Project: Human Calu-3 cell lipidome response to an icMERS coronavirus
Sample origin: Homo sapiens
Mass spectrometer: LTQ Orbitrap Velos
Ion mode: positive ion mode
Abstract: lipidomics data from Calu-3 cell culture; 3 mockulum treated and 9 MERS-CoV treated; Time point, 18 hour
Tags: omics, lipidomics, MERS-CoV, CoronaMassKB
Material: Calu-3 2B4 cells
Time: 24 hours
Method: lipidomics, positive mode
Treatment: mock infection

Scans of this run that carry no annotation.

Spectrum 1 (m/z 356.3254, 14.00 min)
#Peak m/z,rel_int
339.3522,291
338.3896,999
337.3674,64
323.7631,46
321.3579,61
320.3085,500
318.2842,223
313.1896,378
312.1450,41
308.3351,40
301.2110,91
300.1788,257
299.2623,196
296.2944,108
282.2100,92
255.1552,66
234.0921,437
233.1536,240
227.1136,59
217.1967,119
212.2551,47
148.9751,47

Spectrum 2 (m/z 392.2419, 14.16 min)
#Peak m/z,rel_int
392.2447,544
374.2433,58
364.2528,22
309.1705,22
308.1868,999
307.1841,995
306.1806,303
223.1248,40

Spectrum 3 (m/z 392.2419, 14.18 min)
#Peak m/z,rel_int
374.2824,380
364.2515,27
363.2678,59
309.1544,54
308.1761,585
307.1938,999
306.2168,292
290.1817,64
289.1827,46
224.0765,34

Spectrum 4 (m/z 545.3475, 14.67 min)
#Peak m/z,rel_int
528.5277,285
527.5566,999
526.7920,310
513.8015,142
511.2474,98
510.4394,124
509.4823,282
501.3029,214
487.4334,236
485.4977,157
483.0298,178
473.3091,132
471.3379,130
469.3925,135
458.9393,111
456.3845,109
369.2953,110
326.8113,97
320.0428,154
301.0628,148
284.1881,216
184.0570,150

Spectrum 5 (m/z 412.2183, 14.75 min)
#Peak m/z,rel_int
412.2196,790
369.2141,43
356.1573,791
355.1494,999
328.1619,22
313.1518,197
257.0892,37

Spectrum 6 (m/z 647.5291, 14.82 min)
#Peak m/z,rel_int
629.5312,119
601.6173,31
600.5819,354
536.4897,55
535.4397,999
534.7261,49
526.5216,87
517.5929,24
509.4857,21
508.4251,687
488.5419,25
460.4928,63
396.2925,59
140.0240,34

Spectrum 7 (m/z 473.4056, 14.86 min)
#Peak m/z,rel_int
464.1878,108
457.2316,84
456.3054,370
455.2437,662
431.2075,999
430.2557,76
429.2837,129
427.3711,91
417.2535,697
416.2486,85
415.2444,211
414.5029,84
413.2967,234
389.2167,80
387.9955,127
373.0496,74
371.2586,119
362.2062,90
360.7396,72
343.3087,72
317.2980,76
163.9450,111

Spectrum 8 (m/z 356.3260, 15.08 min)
#Peak m/z,rel_int
338.3045,36
322.1024,21
320.2554,999
286.0099,66
271.1833,94
267.9995,38
227.1276,35
121.0637,20

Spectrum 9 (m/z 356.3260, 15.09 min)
#Peak m/z,rel_int
339.3190,114
338.2943,177
321.2431,34
320.2855,999
310.2831,29
300.2430,23
296.2838,36
282.2477,35
271.2779,82
268.1027,36
227.0913,126

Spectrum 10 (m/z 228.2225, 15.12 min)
#Peak m/z,rel_int
211.1960,999
210.1999,219
193.1830,404
192.1442,111
191.1388,79
171.1856,26
158.1148,25
143.1786,23
129.0761,22

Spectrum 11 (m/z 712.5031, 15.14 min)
#Peak m/z,rel_int
431.2337,123
375.1715,999
319.1087,237
263.0461,28

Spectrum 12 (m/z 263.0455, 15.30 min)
#Peak m/z,rel_int
245.2318,999
244.2666,46
217.1425,42
207.0917,208
205.0929,35
203.2408,37
191.0733,33
189.2072,63
179.0854,47
177.1548,28
175.0266,55
165.2153,49
163.0847,68
151.0674,39
149.0971,119
137.1497,46
135.0876,64
123.0388,73
121.0696,42
109.0376,93
95.0603,41
81.1160,34

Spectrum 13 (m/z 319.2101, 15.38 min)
#Peak m/z,rel_int
263.0465,999
165.0909,23

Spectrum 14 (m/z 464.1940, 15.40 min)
#Peak m/z,rel_int
451.8465,99
424.9419,96
417.3260,100
408.1037,999
407.0984,198
391.1062,118
352.0422,173
351.0380,200
340.7923,95
300.0870,100
282.7268,85
275.0086,177
270.2426,254
218.7858,89
138.8789,91
128.9528,138

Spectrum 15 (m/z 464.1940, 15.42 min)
#Peak m/z,rel_int
447.0941,999
445.4000,35
408.1453,208
407.2007,54
406.4279,20
405.2928,21

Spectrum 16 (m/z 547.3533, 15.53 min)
#Peak m/z,rel_int
538.4313,23
531.6801,28
530.4311,999
529.4849,177
505.2732,287
487.3629,149
407.4377,22
209.1189,22
207.9344,73

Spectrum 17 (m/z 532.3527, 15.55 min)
#Peak m/z,rel_int
532.3521,154
487.2964,225
431.2335,736
375.1715,999
319.1089,51

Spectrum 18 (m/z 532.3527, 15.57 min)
#Peak m/z,rel_int
515.4327,30
487.9967,40
487.3286,999
431.2479,281

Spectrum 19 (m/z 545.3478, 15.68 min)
#Peak m/z,rel_int
529.4924,999
528.5167,151
527.4197,121
459.5059,34
403.3824,24
207.9760,138
185.0556,44
184.0494,139

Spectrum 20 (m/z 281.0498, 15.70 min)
#Peak m/z,rel_int
264.2731,374
263.2472,999
246.2580,123
245.2601,343
223.1838,31
221.1856,134
179.1104,40
169.1507,20
165.1140,33
155.1506,32
151.0826,24
149.0808,31
141.1523,23
139.1059,22
137.1017,21
125.1292,23
123.1585,43
121.1380,22
109.0645,31

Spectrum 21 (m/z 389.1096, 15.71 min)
#Peak m/z,rel_int
371.2957,999
370.3032,508
320.3448,454
268.0292,497
257.0652,491
235.1197,432
195.1363,593
149.1326,512
147.1168,633
140.1595,401
135.0800,576
128.9534,701
121.1012,685
109.1007,690
107.0856,646

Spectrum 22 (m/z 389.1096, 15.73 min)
#Peak m/z,rel_int
372.2159,229
371.2924,999
370.6513,208
361.3352,75
353.3472,93
347.3063,69
345.3579,118
343.3761,91
333.1460,179
329.2695,155
315.2998,76
297.2262,90
287.2533,61
285.1910,62
269.2421,59
255.2353,366
201.0632,77
167.0591,105
149.0144,100
135.1776,113
123.0398,88
121.0640,59

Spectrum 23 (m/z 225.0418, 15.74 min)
#Peak m/z,rel_int
211.0074,117
209.0285,999
208.0319,50
207.2105,24
207.1735,53
207.0313,42
197.0964,21
184.8895,36
183.1741,24
182.1526,40
167.1421,34
165.0541,38
151.1480,40
123.1166,49
109.1012,38
105.0331,49
95.0852,23

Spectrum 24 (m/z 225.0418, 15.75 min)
#Peak m/z,rel_int
211.0477,157
208.9427,999
208.1502,134
207.0983,563
206.1672,22
189.0818,45
183.0193,70
181.9785,35
179.1711,64
168.9692,29
167.0777,37
165.1489,37
151.1237,50
141.0826,25
137.0336,26
127.0259,20
123.1473,52
111.1142,56
109.1218,77
95.0620,23

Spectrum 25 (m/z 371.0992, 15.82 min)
#Peak m/z,rel_int
355.0692,942
339.0375,46
329.0073,34
328.0807,46
310.9966,53
299.0612,67
285.0093,999
281.0507,118
268.9768,34
268.9497,67
266.9987,752
215.0829,301
195.0358,920
192.8972,22
165.0302,21
159.0206,221
149.0448,53
116.9678,160
101.0594,48

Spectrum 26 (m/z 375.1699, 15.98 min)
#Peak m/z,rel_int
375.1716,599
319.1088,999
263.0464,450

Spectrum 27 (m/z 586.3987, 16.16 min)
#Peak m/z,rel_int
575.0988,32
569.5372,433
568.4607,244
564.0112,38
563.2323,50
551.4345,50
545.3624,130
544.2238,46
531.2345,29
530.3019,32
528.4266,27
527.3170,132
526.3104,509
525.2769,112
512.1584,79
487.3202,999
486.2143,33
431.2937,224
387.0491,56
361.2454,28
358.2515,30
317.9980,44

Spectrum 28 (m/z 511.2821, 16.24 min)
#Peak m/z,rel_int
502.9990,115
494.3285,230
493.3070,221
455.2686,358
454.2575,999
453.3749,163
451.3023,113
437.4420,60
409.3187,51
335.3538,50
311.2857,51

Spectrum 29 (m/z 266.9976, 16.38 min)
#Peak m/z,rel_int
249.1794,999
248.1979,302
239.0394,74
231.1568,285
225.1512,84
211.0786,167
209.1056,130
207.1711,125
189.2110,56
179.2274,116
169.0277,104
165.0826,84
161.1347,78
151.1061,184
141.0035,58
137.1016,91
125.0880,85
122.9490,166
121.0583,64
108.9612,146
95.0396,56
83.0471,70

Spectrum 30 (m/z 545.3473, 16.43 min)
#Peak m/z,rel_int
545.3414,164
527.3303,94
258.1104,24
185.0767,200
184.0731,999
105.1099,64
104.1067,373

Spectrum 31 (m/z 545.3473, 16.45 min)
#Peak m/z,rel_int
528.3949,24
527.4332,999
526.4180,371
503.3607,51
486.7072,30
485.3200,892
460.2596,26
184.9982,66
184.0131,345
168.0124,50

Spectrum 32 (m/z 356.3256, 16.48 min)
#Peak m/z,rel_int
341.0392,58
329.1344,87
328.0890,31
321.2583,329
319.7365,23
288.0050,55
287.0064,999
286.0087,143
285.0092,238
270.9742,46
269.9942,45
268.9955,736
267.9980,120
266.9986,188
227.7659,21
220.8658,22
207.8887,22
197.8535,23
158.1746,21
150.1481,21
149.0597,63
138.0814,20

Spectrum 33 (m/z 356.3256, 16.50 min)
#Peak m/z,rel_int
341.0594,220
340.1472,102
339.1940,434
321.2430,532
320.3220,74
315.2378,130
311.2300,48
301.1721,99
299.2655,62
297.2916,84
287.0164,223
285.9841,53
284.9579,128
283.1300,46
270.9719,44
270.0391,127
268.9782,999
268.0366,135
266.9304,178
265.2809,51
259.2845,41
235.2337,38

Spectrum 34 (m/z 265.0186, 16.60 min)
#Peak m/z,rel_int
247.2091,999
246.2196,562
229.1747,77
219.2033,38
209.1324,45
207.0427,68
206.1061,155
205.1370,51
191.1634,49
181.1212,83
179.0848,39
165.1371,58
163.1260,57
151.0180,60
149.0610,83
136.9971,79
135.0984,61
123.0963,76
121.0571,60
113.0767,38
109.0423,64
95.0897,48

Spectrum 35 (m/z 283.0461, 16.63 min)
#Peak m/z,rel_int
266.9956,39
266.2222,210
265.2563,999
264.2349,32
248.2260,115
247.2401,557
226.2219,29
212.2389,38
198.1366,38
191.2399,28
184.1776,34
177.1171,40
170.1409,35
165.1223,28
163.0578,38
151.0654,28
149.1073,41
142.0444,30
137.0253,28
135.1536,28
123.1147,30
111.1080,27

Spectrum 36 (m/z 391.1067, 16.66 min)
#Peak m/z,rel_int
391.1073,305
373.3109,46
363.8513,41
335.0446,129
307.1854,126
306.1802,229
274.9181,39
259.7643,37
234.9325,40
223.0512,191
167.0345,59
161.0363,44
151.1480,49
151.1159,38
149.0231,999
128.9546,62
126.0217,72
109.1007,38

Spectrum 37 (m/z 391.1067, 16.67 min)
#Peak m/z,rel_int
373.3030,365
363.2535,53
355.2288,32
349.2481,33
345.3867,39
335.0689,345
331.3072,61
328.3372,30
321.2122,57
317.2617,30
307.2055,139
306.1501,271
289.2591,53
279.0977,711
269.2598,38
261.2211,92
223.1269,44
166.8779,198
148.9215,999
137.0573,28
113.1226,202
71.0599,69

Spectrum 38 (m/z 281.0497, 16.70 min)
#Peak m/z,rel_int
265.2214,999
264.2238,346
263.2426,38
247.2104,590
246.2077,139
226.2045,40
212.1497,42
198.2125,30
184.2283,31
177.1564,23
170.1069,41
163.1507,32
156.0792,32
149.0953,43
142.0435,37
137.1475,25
135.0244,37
128.0457,27
123.1185,26
114.0572,23
111.0621,24
95.0875,28

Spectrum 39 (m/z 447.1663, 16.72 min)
#Peak m/z,rel_int
431.1690,59
429.4120,71
392.2051,21
391.0920,999
389.4524,34
335.1059,793
307.1598,31
289.1186,46
279.0751,222
271.1674,148
259.0197,141
243.1170,22
241.0831,55
223.0265,78
215.0542,96
176.9837,29
158.9301,39
141.0686,54

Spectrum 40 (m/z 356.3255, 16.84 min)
#Peak m/z,rel_int
341.3051,98
340.2501,149
339.1821,250
338.2637,999
328.8320,121
320.3272,944
314.3714,129
313.2480,141
311.1898,129
300.2841,263
299.1877,144
296.3033,86
294.3086,90
287.0265,153
285.9934,163
282.2952,191
270.9970,123
268.9834,329
268.1321,584
267.0215,279
256.0284,89
221.2201,123

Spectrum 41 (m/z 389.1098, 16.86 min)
#Peak m/z,rel_int
379.0682,48
371.2968,88
317.8291,49
272.2753,41
270.2506,272
269.2469,999
255.2314,208
165.9559,49
165.2047,48
135.1153,55
128.9533,96
123.0798,120
111.8831,46
109.1007,69

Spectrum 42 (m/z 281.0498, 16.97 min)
#Peak m/z,rel_int
264.2009,436
263.2111,999
246.1985,202
245.2134,402
223.1595,25
221.2682,37
179.1681,39
170.0990,22
165.0980,37
156.1491,21
151.1376,38
149.1061,31
137.0532,30
123.1191,22
109.0995,28

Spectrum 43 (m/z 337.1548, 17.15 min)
#Peak m/z,rel_int
320.3605,80
319.2980,999
301.2107,75
295.3048,108
291.3301,64
281.2875,59
279.1742,105
277.2905,84
275.2524,50
263.2818,144
259.1154,35
245.2402,42
235.1438,67
227.1580,40
225.0907,38
215.1819,39
209.1456,40
205.2642,56
195.1646,56
179.1777,52
151.0678,58
95.1313,40

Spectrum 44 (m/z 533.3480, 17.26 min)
#Peak m/z,rel_int
531.4036,91
497.6924,68
459.2465,110
441.2367,194
437.0550,72
421.1740,97
352.1613,71
339.2892,508
312.7954,61
310.9408,60
269.0413,71
195.0024,999
185.1086,77
176.9922,467
128.9524,92
102.0679,71

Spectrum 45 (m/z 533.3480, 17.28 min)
#Peak m/z,rel_int
524.9487,182
522.1106,65
516.4330,246
515.4063,999
503.0450,61
489.3984,64
488.4483,228
487.4746,107
477.3098,257
475.4662,68
474.7949,70
473.3360,61
459.3513,51
448.3221,56
445.4734,56
441.4054,246
433.4091,46
432.3884,63
413.3811,95
393.3474,46
379.4065,133
195.0365,426

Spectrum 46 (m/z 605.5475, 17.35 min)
#Peak m/z,rel_int
605.5562,999
588.4807,374
587.4987,176
569.0643,27
561.4807,22
549.5612,24
547.4338,213
546.5677,36
545.4516,43
531.6479,36
521.1421,29
520.2318,233
403.2845,17
321.2924,20
267.1342,134
265.2227,393
249.2928,27
247.2817,58
191.1725,18
151.0484,18
149.1045,26
135.1009,25

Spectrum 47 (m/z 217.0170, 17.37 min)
#Peak m/z,rel_int
200.1158,78
199.0941,999
189.1906,430
175.9626,204
175.1408,426
173.1045,506
161.1579,773
158.0434,177
157.1100,737
155.1226,559
149.1577,80
147.1303,517
135.1741,307
133.1282,287
129.0643,108
123.0686,35
121.0405,183
119.1566,119
110.9514,50
107.0979,84
95.0724,96
81.1050,61

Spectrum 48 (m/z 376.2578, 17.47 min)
#Peak m/z,rel_int
359.2312,589
358.2520,999
341.2866,43
335.3163,61
332.3701,48
320.1363,540
319.1309,155
317.1232,51
316.1914,67
315.2410,60
303.2325,121
302.2393,328
294.2278,119
293.1519,525
292.2551,83
291.2213,51
275.1505,44
265.1496,69
209.1119,180
149.0105,57
129.0016,78
123.0794,43

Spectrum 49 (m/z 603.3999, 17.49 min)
#Peak m/z,rel_int
586.5261,76
585.5856,109
559.2813,26
545.4277,999
544.5970,46
543.4398,40
519.4122,31
518.5091,121
503.3118,21

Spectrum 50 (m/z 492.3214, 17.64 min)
#Peak m/z,rel_int
484.0560,103
476.0723,145
475.3528,999
474.3736,600
460.6583,46
456.4709,58
448.3549,102
446.8509,38
436.3608,281
435.3134,102
434.3196,82
433.4473,37
432.3108,140
419.3956,62
411.0395,36
408.2943,50
407.2921,156
404.1305,85
394.3333,73
392.8876,131
185.0403,51
184.0522,84

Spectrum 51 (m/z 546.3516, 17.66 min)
#Peak m/z,rel_int
530.1904,21
529.4313,538
528.4094,739
489.1484,21
488.2972,35
486.2627,41
485.2445,73
461.0285,26
459.3373,52
441.3397,72
403.3793,25
208.0080,33
184.0427,999

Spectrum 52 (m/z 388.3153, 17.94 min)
#Peak m/z,rel_int
355.8492,23
343.7926,25
339.6679,24
328.2550,42
269.2468,999
167.1752,26
149.0307,21
137.8382,25
133.0857,66
128.9535,71

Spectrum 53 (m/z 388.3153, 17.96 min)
#Peak m/z,rel_int
371.2771,791
370.2711,338
353.3770,45
352.2215,45
347.2061,58
346.2866,47
345.3442,32
344.3105,32
333.2666,27
332.1972,113
331.2708,32
330.2011,52
328.2710,103
325.2148,50
314.2697,40
270.1293,53
269.2812,999
267.2089,32
258.2648,47
175.1098,34
159.0695,31
150.9834,33

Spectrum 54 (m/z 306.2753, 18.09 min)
#Peak m/z,rel_int
289.2685,999
288.3252,943
278.2096,181
271.0601,146
270.0327,84
265.3289,87
261.1831,124
260.2442,78
251.0421,276
250.1633,89
246.0403,135
231.2513,87
222.2368,80
220.1467,73
205.0384,74
196.0559,94
192.0759,110
181.1962,79
180.1317,373
179.1759,244
152.1379,132
109.1112,84

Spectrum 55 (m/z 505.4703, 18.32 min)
#Peak m/z,rel_int
467.1535,33
449.2103,47
432.2367,111
423.1948,36
421.3244,38
418.9958,37
392.7135,29
376.1754,125
375.1723,40
364.2920,999
363.2890,155
243.0416,63
219.1377,58
206.9766,56
191.0845,35
163.1452,38
161.1564,37
154.0926,34
128.9533,89
95.0845,58

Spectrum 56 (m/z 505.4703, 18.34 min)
#Peak m/z,rel_int
490.1268,26
489.2555,65
488.3294,763
487.3000,553
463.3445,26
460.4749,26
449.1402,165
447.3462,104
446.1949,37
445.3065,80
431.3851,23
424.2431,57
423.2246,27
417.3682,25
379.0813,34
364.2641,999
363.3531,162
299.1020,36
283.1006,26
278.2070,309
261.1837,80
243.1550,105

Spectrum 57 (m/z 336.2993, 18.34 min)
#Peak m/z,rel_int
311.2441,354
298.3275,376
276.8196,420
171.0186,398
164.9429,364
149.1304,504
129.0367,417
111.0804,447
109.0997,489
108.9038,999
96.0806,386

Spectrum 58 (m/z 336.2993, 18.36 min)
#Peak m/z,rel_int
319.8638,69
319.2514,437
318.2488,999
304.2568,91
300.3141,61
294.2813,216
290.3069,59
281.1927,121
280.1685,175
279.1799,84
278.2903,114
276.2919,152
263.1745,85
248.1924,80
231.0437,94
225.9193,56
220.1542,46
198.9671,54
163.0350,73
157.9946,42
152.0581,56
151.0636,44

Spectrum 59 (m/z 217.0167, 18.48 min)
#Peak m/z,rel_int
200.1307,177
199.0358,999
198.1680,75
189.1645,322
176.0255,102
175.0790,380
173.0729,656
161.0863,710
159.2096,72
158.0776,123
157.0677,681
155.0447,606
149.1717,82
147.0118,426
135.0496,279
133.0726,313
129.0205,65
121.0364,228
119.0130,70
115.0571,67
111.0676,89
109.0360,97

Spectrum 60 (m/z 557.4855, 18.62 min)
#Peak m/z,rel_int
548.4352,177
541.1432,156
540.4079,999
539.4991,849
529.2951,119
525.5873,117
518.4235,121
515.0289,240
511.4671,124
501.5125,214
499.4216,435
498.2638,164
497.2555,411
473.2655,119
465.2283,325
439.3618,148
425.4349,197
363.3719,205
331.0210,218
330.1582,653
329.1754,263
201.1956,147
